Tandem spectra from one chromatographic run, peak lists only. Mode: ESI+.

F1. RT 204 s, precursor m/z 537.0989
130.051|11;136.062|100;142.083|11;177.032|25;
428.034|44;437.147|15;464.129|12;508.004|40;
534.226|12;537.100|42

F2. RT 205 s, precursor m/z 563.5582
136.059|100;314.019|20;330.903|20;395.010|21;
428.039|93;463.957|28;508.007|30;526.026|20;
561.898|21;563.558|83

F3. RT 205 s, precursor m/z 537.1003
124.078|17;130.049|15;136.062|100;240.985|12;
296.831|12;335.080|20;428.036|61;492.986|12;
508.004|86;537.095|78

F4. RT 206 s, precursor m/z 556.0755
136.061|94;312.061|13;330.058|20;368.011|15;
410.907|12;428.040|30;428.901|12;491.554|26;
553.096|18;556.079|100

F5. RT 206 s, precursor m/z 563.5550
136.061|97;314.041|40;332.050|34;394.009|38;
410.023|42;428.037|100;429.036|23;435.974|22;
499.422|28;508.001|50

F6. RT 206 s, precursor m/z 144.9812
84.079|9;98.975|14;121.006|12;121.966|100;
124.029|15;127.039|11;131.960|43;132.958|14;
144.983|57

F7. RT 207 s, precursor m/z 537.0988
136.061|100;142.085|12;177.032|9;293.095|12;
330.061|10;437.150|20;464.132|19;507.996|26;
509.003|11;537.097|57

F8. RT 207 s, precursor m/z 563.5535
136.061|100;137.064|17;250.885|12;312.050|12;
314.038|25;330.054|24;410.035|16;428.031|38;
507.995|24;563.554|51

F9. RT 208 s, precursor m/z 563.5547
136.062|100;137.066|12;183.093|13;330.059|14;
394.008|15;428.032|52;463.953|14;508.002|34;
561.918|14;563.556|96

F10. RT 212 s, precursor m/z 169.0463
100.989|6;116.048|10;125.984|6;126.979|5;
128.984|27;143.931|6;146.996|7;169.046|100

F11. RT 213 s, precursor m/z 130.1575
83.008|7;101.014|5;110.010|6;110.974|4;
113.964|6;128.022|23;130.159|100

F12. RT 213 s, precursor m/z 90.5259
77.998|22;79.020|11;82.996|13;87.004|100;
88.005|11

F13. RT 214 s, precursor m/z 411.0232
114.035|22;136.062|100;137.065|26;142.032|17;
183.046|16;237.994|19;256.035|16;281.097|21;
300.030|17;320.003|18

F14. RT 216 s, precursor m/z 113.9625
90.948|11;92.025|12;113.962|100

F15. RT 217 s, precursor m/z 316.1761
85.026|8;126.078|9;136.061|11;137.063|13;
155.066|9;186.079|9;265.976|9;271.190|10;
273.002|13;316.176|100

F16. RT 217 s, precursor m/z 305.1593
127.091|7;134.068|10;173.035|6;176.983|6;
200.117|12;201.116|13;217.143|10;218.128|13;
265.001|8;305.160|100

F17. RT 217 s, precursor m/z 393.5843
136.061|100;148.058|7;172.084|10;173.106|6;
178.071|9;198.101|6;216.073|13;243.086|8;
348.070|44;359.135|8

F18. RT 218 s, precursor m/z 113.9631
98.952|13;100.026|13;100.943|24;113.962|100

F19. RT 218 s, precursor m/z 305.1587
86.099|4;130.044|5;200.120|16;217.143|9;
227.146|4;250.777|4;263.143|5;299.133|4;
303.124|6;305.158|100

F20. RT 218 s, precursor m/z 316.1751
85.028|12;130.049|14;137.061|24;211.095|16;
242.145|14;294.023|18;300.359|16;309.157|13;
314.152|13;316.178|100

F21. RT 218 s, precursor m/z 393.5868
136.061|100;137.061|7;172.084|7;178.074|5;
198.067|5;243.087|11;341.123|6;342.131|5;
348.068|49;349.067|7

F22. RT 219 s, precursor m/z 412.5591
136.061|100;136.931|7;137.063|5;214.082|6;
257.097|5;319.125|5;341.060|9;348.072|23;
379.009|9;397.026|5

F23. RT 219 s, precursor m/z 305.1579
130.050|10;136.059|6;165.119|5;200.117|34;
202.137|6;217.142|17;218.132|8;263.151|12;
287.150|11;305.160|100

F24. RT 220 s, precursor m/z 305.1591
146.069|9;200.117|41;201.121|17;202.135|12;
217.145|20;218.127|13;219.133|7;263.150|6;
273.999|5;305.158|100

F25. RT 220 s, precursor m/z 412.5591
118.920|8;136.061|100;245.991|5;281.036|5;
309.165|6;348.068|25;349.069|7;349.098|8;
378.998|5;397.009|7

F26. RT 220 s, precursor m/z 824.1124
136.060|44;299.039|21;459.033|40;477.051|52;
495.058|53;513.062|17;557.011|20;575.016|28;
671.038|28;824.111|100

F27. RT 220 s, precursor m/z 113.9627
81.028|8;85.999|10;90.947|48;103.011|10;
104.013|6;113.961|100

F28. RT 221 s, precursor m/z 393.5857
136.061|100;137.067|5;172.087|3;209.104|3;
232.084|4;243.089|4;330.058|4;341.125|5;
348.070|49;349.072|6

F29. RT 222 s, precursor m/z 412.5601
136.063|100;137.063|18;146.073|9;148.111|9;
260.984|9;305.021|15;348.074|19;365.136|11;
397.023|19;410.024|10

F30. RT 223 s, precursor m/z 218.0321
98.973|21;116.988|17;140.992|18;142.985|19;
158.996|100;172.026|18;175.045|19;177.009|32;
192.016|43;218.030|19

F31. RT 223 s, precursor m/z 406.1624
136.060|18;174.093|18;214.912|18;216.067|19;
233.056|22;259.111|100;325.919|16;385.089|19;
389.045|16;406.163|64

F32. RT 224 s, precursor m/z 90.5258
77.979|6;77.998|38;82.997|11;87.004|100;
88.023|8

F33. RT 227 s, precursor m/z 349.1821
110.067|6;114.054|6;127.064|7;187.099|7;
221.951|8;241.030|7;294.033|7;329.136|7;
330.309|6;349.181|100

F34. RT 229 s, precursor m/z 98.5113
87.002|100

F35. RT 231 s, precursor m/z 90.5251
77.997|21;79.016|7;82.997|5;87.004|100

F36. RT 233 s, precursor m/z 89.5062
77.998|44;85.996|16;86.006|15;87.004|100

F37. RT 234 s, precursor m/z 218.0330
98.974|67;129.051|57;140.000|63;156.978|100;
158.999|61;159.075|57;172.026|71;177.005|80;
178.012|67;193.986|88

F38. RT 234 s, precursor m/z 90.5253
77.993|9;78.498|14;79.016|7;87.003|100

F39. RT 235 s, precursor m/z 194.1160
88.949|8;120.080|36;131.003|9;135.044|16;
147.066|12;148.987|13;171.993|11;181.061|20;
183.986|10;194.120|100

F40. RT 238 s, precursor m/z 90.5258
77.009|5;78.000|14;82.999|8;87.003|100;
88.004|3

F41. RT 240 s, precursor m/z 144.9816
77.035|14;96.021|13;102.993|18;104.004|13;
121.965|45;122.019|22;129.012|13;131.959|18;
134.999|13;144.982|100

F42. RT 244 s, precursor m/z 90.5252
77.998|34;78.999|10;87.003|100;88.021|10

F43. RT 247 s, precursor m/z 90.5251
77.999|26;82.013|8;82.997|9;87.003|100;
88.005|7;88.023|9

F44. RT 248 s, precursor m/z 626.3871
129.101|48;169.136|21;186.124|52;197.130|9;
299.165|17;328.221|16;396.224|16;397.224|14;
495.287|13;626.383|100

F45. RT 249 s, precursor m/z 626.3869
86.098|13;129.099|13;169.131|8;171.074|9;
186.123|24;208.143|11;328.222|13;399.681|8;
495.293|11;626.389|100

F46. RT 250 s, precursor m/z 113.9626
89.014|6;90.949|20;95.011|10;100.944|15;
101.940|7;113.962|100

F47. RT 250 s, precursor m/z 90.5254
77.997|13;79.017|9;82.996|9;87.002|100;
88.003|10;88.023|16

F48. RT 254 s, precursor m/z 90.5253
77.998|23;87.003|100;87.500|11;88.501|9

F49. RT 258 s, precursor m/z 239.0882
98.975|23;135.000|13;155.895|7;173.989|9;
177.004|11;185.030|9;197.070|10;205.013|9;
209.065|12;239.087|100

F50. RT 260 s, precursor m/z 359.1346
99.987|14;117.053|20;169.077|15;212.002|16;
214.093|43;215.102|15;243.087|40;269.973|24;
356.882|14;359.137|100

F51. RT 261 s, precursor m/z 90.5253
77.997|6;79.016|5;87.004|100;88.880|5

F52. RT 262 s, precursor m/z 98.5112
81.955|33;86.998|100;96.006|63

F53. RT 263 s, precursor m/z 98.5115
82.992|51;96.008|100

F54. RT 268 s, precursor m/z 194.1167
115.007|12;128.988|15;132.955|9;133.086|12;
135.040|34;138.061|16;140.046|13;153.965|14;
169.014|15;194.114|100

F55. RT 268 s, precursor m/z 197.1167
110.948|8;110.976|7;116.029|7;129.995|7;
133.098|17;135.114|9;155.975|35;156.977|16;
173.982|79;197.114|100

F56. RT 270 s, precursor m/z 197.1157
111.980|21;132.959|30;136.955|11;137.097|10;
141.957|9;155.974|100;160.858|10;173.982|36;
179.107|36;197.114|68

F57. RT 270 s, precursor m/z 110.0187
78.000|12;82.000|9;82.995|11;86.001|17;
87.004|29;90.027|12;96.001|25;99.012|100;
99.946|8;108.018|11

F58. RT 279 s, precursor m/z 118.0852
116.969|6;117.024|11;117.066|14;118.087|100

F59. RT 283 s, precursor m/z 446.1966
95.088|23;162.022|31;214.119|17;248.003|20;
299.144|84;300.121|27;344.959|18;346.018|23;
371.138|22;446.196|100

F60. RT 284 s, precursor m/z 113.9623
90.945|21;100.942|9;113.963|100

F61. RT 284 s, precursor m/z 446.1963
129.101|26;162.020|27;179.051|19;271.061|19;
299.141|78;301.140|22;310.100|15;316.991|15;
371.158|15;446.197|100

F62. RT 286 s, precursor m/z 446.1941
93.069|21;127.058|16;138.128|14;140.070|18;
196.126|14;214.126|19;299.140|65;300.141|20;
371.159|14;446.197|100

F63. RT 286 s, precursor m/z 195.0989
91.051|17;123.119|20;126.035|18;135.044|74;
136.044|18;149.022|30;155.973|100;173.984|53;
193.019|20;195.101|86

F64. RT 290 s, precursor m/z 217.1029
98.975|20;115.962|11;118.920|14;132.949|14;
150.966|16;165.011|14;174.954|12;176.953|13;
200.197|12;217.105|100

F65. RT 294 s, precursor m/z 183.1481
99.977|12;141.957|41;142.961|15;143.088|13;
149.054|16;152.938|14;156.141|42;159.971|25;
160.984|13;183.147|100

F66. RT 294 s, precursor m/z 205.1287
121.966|27;134.002|9;157.949|13;176.905|10;
179.061|11;181.037|10;187.081|10;187.115|20;
202.057|12;205.128|100

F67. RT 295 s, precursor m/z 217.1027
83.090|8;98.974|18;105.032|9;126.003|9;
134.014|9;141.094|8;159.009|9;173.985|9;
211.014|9;217.104|100

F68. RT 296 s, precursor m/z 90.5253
77.998|25;78.998|10;79.017|17;82.994|11;
87.005|100;88.023|12

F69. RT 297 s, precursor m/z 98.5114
87.500|17;98.512|100

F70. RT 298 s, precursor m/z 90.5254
77.997|23;82.999|13;87.005|100;87.110|6

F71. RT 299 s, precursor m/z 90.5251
78.000|51;79.017|10;82.996|19;87.003|100;
87.978|10;87.997|7;88.004|11;88.024|12

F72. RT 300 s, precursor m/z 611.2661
163.973|10;185.170|16;205.099|9;205.976|15;
553.227|10;570.242|100;571.235|17;572.254|11;
588.254|23;589.248|11

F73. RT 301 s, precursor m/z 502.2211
179.047|24;190.921|16;208.074|12;233.059|14;
289.076|13;308.086|100;309.085|17;370.840|12;
484.205|43;499.768|12

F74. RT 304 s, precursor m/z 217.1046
98.979|17;105.066|11;153.091|10;170.155|11;
193.001|13;193.025|13;198.149|11;199.013|12;
199.140|11;217.101|100

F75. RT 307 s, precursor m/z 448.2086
162.022|14;198.132|30;199.115|14;216.141|20;
258.116|24;276.155|14;301.161|100;319.170|27;
373.181|24;448.210|87

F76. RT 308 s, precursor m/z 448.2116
123.115|10;140.141|13;162.022|11;172.116|13;
199.156|10;301.160|83;319.159|18;373.181|18;
446.379|11;448.208|100

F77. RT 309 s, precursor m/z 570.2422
272.192|5;387.044|5;482.225|6;516.212|12;
517.205|6;518.194|6;534.213|16;535.213|6;
552.225|22;570.240|100

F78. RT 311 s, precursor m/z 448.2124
129.066|13;162.018|15;189.037|11;198.135|20;
216.145|11;301.161|88;302.162|13;319.177|14;
446.361|16;448.212|100

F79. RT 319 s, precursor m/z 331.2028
133.088|16;137.007|20;210.184|33;264.977|15;
268.171|36;273.996|14;283.150|16;314.183|29;
329.257|15;331.200|100

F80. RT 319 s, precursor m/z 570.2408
162.934|14;180.945|9;456.312|16;457.313|13;
534.224|8;536.262|4;552.235|17;554.239|5;
568.229|5;570.240|100

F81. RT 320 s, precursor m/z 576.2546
129.064|6;168.953|100;249.033|7;450.144|7;
461.254|6;556.225|7;573.237|13;573.532|6;
574.238|16;576.256|66

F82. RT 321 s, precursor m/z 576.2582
168.954|82;169.959|8;460.254|6;480.289|6;
496.917|7;540.243|7;545.734|6;556.249|6;
574.235|14;576.260|100

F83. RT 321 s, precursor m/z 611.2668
518.226|12;534.196|25;552.233|18;553.236|8;
554.244|36;555.246|11;562.231|9;570.239|100;
571.243|24;572.242|11

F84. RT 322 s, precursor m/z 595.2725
500.213|6;518.226|15;536.233|12;537.241|9;
538.250|3;554.247|100;555.250|25;556.247|6;
572.255|12;573.252|3

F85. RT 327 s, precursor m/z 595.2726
500.212|5;518.224|12;519.229|3;536.236|15;
537.238|3;554.246|100;555.246|23;556.247|7;
572.258|12;573.261|4

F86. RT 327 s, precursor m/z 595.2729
500.212|4;518.226|13;519.228|3;536.234|20;
537.243|5;554.246|100;555.246|26;556.242|7;
572.257|10;573.249|3

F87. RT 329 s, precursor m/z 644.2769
86.096|5;518.221|11;520.236|4;536.240|10;
537.240|6;554.242|100;555.247|27;556.239|8;
572.257|13;642.388|7

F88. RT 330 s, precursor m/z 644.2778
283.102|5;536.231|26;547.009|6;552.240|6;
554.246|100;555.246|25;556.250|10;570.225|5;
572.252|17;573.253|6

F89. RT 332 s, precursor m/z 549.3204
126.021|11;478.262|100;479.266|32;496.273|36;
500.247|11;514.289|39;515.289|17;518.261|15;
532.285|64;536.240|13

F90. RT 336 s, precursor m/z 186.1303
103.056|20;143.003|20;143.999|16;144.991|27;
145.104|19;146.020|35;158.013|16;163.112|100;
164.029|30;186.132|71

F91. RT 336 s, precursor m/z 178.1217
91.053|14;98.974|13;115.055|11;135.929|12;
136.999|8;153.017|9;159.134|9;161.013|9;
167.005|13;178.120|100

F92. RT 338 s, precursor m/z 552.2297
148.002|3;329.143|2;434.174|2;496.271|2;
500.185|3;506.224|4;534.226|6;535.217|5;
536.232|5;552.230|100

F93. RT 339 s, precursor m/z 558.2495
159.095|5;175.099|5;344.031|5;506.312|4;
521.249|5;537.236|15;555.243|26;556.168|6;
556.239|11;558.244|100

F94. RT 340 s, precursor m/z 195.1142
94.042|10;99.984|9;111.116|6;128.989|6;
141.959|6;149.060|8;151.094|6;156.043|6;
159.005|11;195.113|100

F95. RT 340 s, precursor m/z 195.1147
133.084|9;135.043|12;135.060|10;135.179|9;
136.086|11;138.964|9;155.974|8;172.062|11;
179.108|10;195.113|100

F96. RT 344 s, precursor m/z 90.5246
77.999|100;79.017|20;82.998|14;87.004|29

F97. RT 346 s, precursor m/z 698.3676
86.098|9;102.056|9;179.049|11;211.151|7;
277.194|7;373.273|10;612.832|7;680.371|11;
695.548|10;698.369|100

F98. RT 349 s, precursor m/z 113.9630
90.946|30;100.943|28;113.963|100

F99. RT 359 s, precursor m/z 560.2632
504.218|4;506.224|5;521.146|5;539.206|5;
540.276|6;542.246|7;555.242|4;557.247|11;
558.227|8;560.263|100

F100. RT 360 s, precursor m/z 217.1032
84.962|24;98.974|28;162.003|10;170.007|13;
174.950|12;175.017|10;181.060|13;209.062|15;
211.998|17;217.104|100

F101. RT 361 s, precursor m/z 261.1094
127.111|7;137.092|8;155.107|12;158.996|9;
179.104|16;197.120|18;214.214|8;225.146|18;
243.154|7;261.110|100

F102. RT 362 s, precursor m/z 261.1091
109.101|11;122.081|6;158.994|11;160.001|5;
179.105|14;214.215|7;219.093|10;226.033|6;
243.160|14;261.108|100

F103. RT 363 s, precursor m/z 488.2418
169.103|21;179.049|19;213.127|12;226.964|12;
256.166|18;300.960|13;341.187|58;359.201|17;
422.462|17;488.242|100

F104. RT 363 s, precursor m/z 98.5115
87.003|100;92.092|13;96.006|15

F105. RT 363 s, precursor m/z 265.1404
104.107|7;134.999|5;137.052|7;159.004|7;
173.057|6;185.957|6;193.112|11;193.985|6;
263.242|5;265.139|100

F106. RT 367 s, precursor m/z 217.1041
93.067|12;98.975|13;131.001|17;156.980|12;
157.004|14;159.015|14;173.981|19;192.969|12;
196.079|12;217.104|100

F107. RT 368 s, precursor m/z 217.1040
110.975|10;123.014|11;131.055|13;133.928|12;
147.080|10;149.023|16;177.014|11;191.005|10;
198.184|10;217.103|100

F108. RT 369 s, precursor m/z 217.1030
80.947|12;98.974|21;114.093|8;116.986|9;
131.001|8;132.982|8;171.026|8;173.985|8;
204.057|14;217.106|100

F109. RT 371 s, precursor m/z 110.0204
77.003|21;77.997|43;87.004|100;96.008|31;
98.013|24;107.011|25

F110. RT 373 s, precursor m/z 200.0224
98.974|100;141.103|17;146.006|12;158.996|22;
166.072|15;175.991|12;177.008|67;177.978|14;
188.058|16;196.839|14

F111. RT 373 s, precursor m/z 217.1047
98.974|7;125.069|14;158.017|12;176.019|7;
176.975|7;185.006|6;193.023|6;195.085|12;
198.184|9;217.104|100

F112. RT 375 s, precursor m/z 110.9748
77.997|16;79.017|14;82.994|23;87.004|100;
87.110|17;96.005|15;99.002|16;100.017|25;
101.009|14;106.012|14

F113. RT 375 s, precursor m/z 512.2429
76.022|17;179.047|14;331.039|16;348.143|15;
365.192|26;366.192|15;383.201|22;485.251|17;
510.290|18;512.249|100

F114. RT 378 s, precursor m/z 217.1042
98.976|8;140.992|6;181.127|10;192.972|6;
193.024|7;197.988|7;199.130|18;210.987|8;
212.971|8;217.106|100

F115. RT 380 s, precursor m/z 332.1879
97.066|12;98.981|9;133.014|8;155.124|9;
198.106|8;263.162|9;275.113|9;291.980|8;
320.024|8;332.190|100

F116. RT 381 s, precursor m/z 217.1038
115.959|8;121.064|10;131.002|15;133.929|11;
146.993|8;158.014|8;184.011|9;193.010|15;
195.012|8;217.106|100

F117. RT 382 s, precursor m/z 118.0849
75.025|9;91.010|9;103.956|7;104.946|8;
118.086|100

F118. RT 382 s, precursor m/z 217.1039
98.968|8;133.102|10;133.971|10;140.994|7;
150.059|18;157.080|8;158.006|6;159.007|7;
193.995|8;217.106|100

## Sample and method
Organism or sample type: Mus musculus
MS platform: maXis
Preparation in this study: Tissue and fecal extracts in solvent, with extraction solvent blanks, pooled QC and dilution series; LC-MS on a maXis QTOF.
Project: CalTech murine model autism study
Repository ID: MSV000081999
